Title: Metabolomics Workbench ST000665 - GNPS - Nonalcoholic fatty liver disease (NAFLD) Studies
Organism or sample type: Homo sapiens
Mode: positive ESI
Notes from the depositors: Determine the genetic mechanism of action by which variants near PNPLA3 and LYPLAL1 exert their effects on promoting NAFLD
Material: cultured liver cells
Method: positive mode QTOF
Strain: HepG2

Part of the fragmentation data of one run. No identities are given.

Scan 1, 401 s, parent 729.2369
588.5055:999 587.5018:141 184.0730:86 313.2745:53 314.2795:48

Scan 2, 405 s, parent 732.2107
184.0737:999 591.5244:655 590.5200:270 589.5170:89 185.0767:59

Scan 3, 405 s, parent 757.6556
184.0733:999 616.5256:335 736.5728:115 735.5725:107 614.5250:64 615.5265:54 734.5671:54 737.5786:50

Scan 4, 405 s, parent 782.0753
761.5872:999 760.5798:731 184.0730:619 762.5883:512 723.4850:82 185.0759:68 599.4996:61 640.5359:50

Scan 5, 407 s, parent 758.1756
184.0736:999

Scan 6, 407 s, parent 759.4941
184.0738:999 185.0769:139

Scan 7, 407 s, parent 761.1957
184.0731:999 185.0754:183 125.0003:106 759.1447:66 184.9630:52 86.0981:51

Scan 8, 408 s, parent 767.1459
626.5215:999 625.5150:558 341.3083:44

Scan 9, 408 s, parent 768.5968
627.5328:999 760.5851:133

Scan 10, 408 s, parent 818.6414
760.5844:999 677.5478:239 184.0733:151

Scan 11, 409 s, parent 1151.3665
760.5811:999 782.5630:555 748.5820:244 761.5878:152 1151.3594:128 184.0728:82 783.5719:60 723.4889:42

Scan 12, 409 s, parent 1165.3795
760.5822:999 810.5958:545 761.5864:134 786.5971:113 784.5846:95 184.0723:93

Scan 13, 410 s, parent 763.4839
184.0737:999 185.0766:440 186.0780:328 748.5794:85 760.5793:79 761.1414:60 761.5844:51 749.5882:43 187.0806:42

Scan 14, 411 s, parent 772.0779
184.0728:999 760.5826:440 761.5859:411 630.5414:102 723.4890:74 772.0709:71 724.4988:56 599.4979:52

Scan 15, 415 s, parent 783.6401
184.0737:999 761.5826:641 762.5883:412 724.4957:362 760.5826:339 600.5021:237 763.5947:154 642.5422:125 185.0773:92 578.5237:86 628.5354:74 627.5334:72 642.5686:62 146.9800:49

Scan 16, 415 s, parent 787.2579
184.0736:999 185.0766:240 785.0795:85 125.0007:77

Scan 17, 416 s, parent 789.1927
184.0737:999 185.0765:322 186.0780:166 786.5979:115 774.5983:109 787.6002:42

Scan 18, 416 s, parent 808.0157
787.6035:999 184.0734:824 786.5994:764 788.6069:437 749.5107:364 749.5864:278 625.5176:234 666.5560:128 185.0734:69 603.5265:54

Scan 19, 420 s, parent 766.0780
625.5172:999 723.4926:317 603.5505:170 603.5238:121 604.5361:116 745.5359:97 164.0095:89 628.5471:86 627.5395:66 184.0757:58 311.2485:56 628.5219:47 339.2926:44 745.5673:41

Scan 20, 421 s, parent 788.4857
184.0736:999 185.0767:415 186.0782:171 786.0754:88 124.9998:46

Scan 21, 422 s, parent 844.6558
786.5983:999 844.6485:182 184.0733:126

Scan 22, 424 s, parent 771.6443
630.5441:999 628.5370:234 629.5405:205 342.3086:57 184.0733:47 343.3120:46

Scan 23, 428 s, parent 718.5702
577.5188:999 718.5613:876 184.0736:209

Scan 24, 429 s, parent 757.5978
616.5347:999 615.5338:136 341.3053:71 342.3086:69

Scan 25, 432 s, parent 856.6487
798.5972:999 856.6506:186 184.0735:122 757.5531:101 616.5355:79 671.5931:50 769.5582:48 628.5355:48

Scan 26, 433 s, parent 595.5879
595.5866:999 59.0627:187 560.4750:142 326.2790:87 537.5352:69 340.2911:65 325.2741:64 339.2900:54 578.4851:29 310.2434:24 328.2929:23 309.2434:22 327.2923:14 285.2454:12

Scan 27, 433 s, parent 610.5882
575.4938:999 312.2609:445 338.2770:322 313.2644:306 311.2581:271 339.2804:269 593.5043:237 337.2721:175 59.0629:101 340.2907:52 341.2950:41

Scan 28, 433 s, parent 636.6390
537.5328:999 636.6360:373 282.2780:138 299.3044:84 281.2953:69 327.3395:53 310.3120:50 271.2732:40

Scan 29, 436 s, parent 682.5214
337.2740:999 665.5111:376 385.2753:338 647.5020:251 311.2354:135 339.2897:129 361.2770:105 293.2265:90 363.2890:50 245.2270:49

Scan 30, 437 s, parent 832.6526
774.5981:999 184.0735:149 691.5636:94
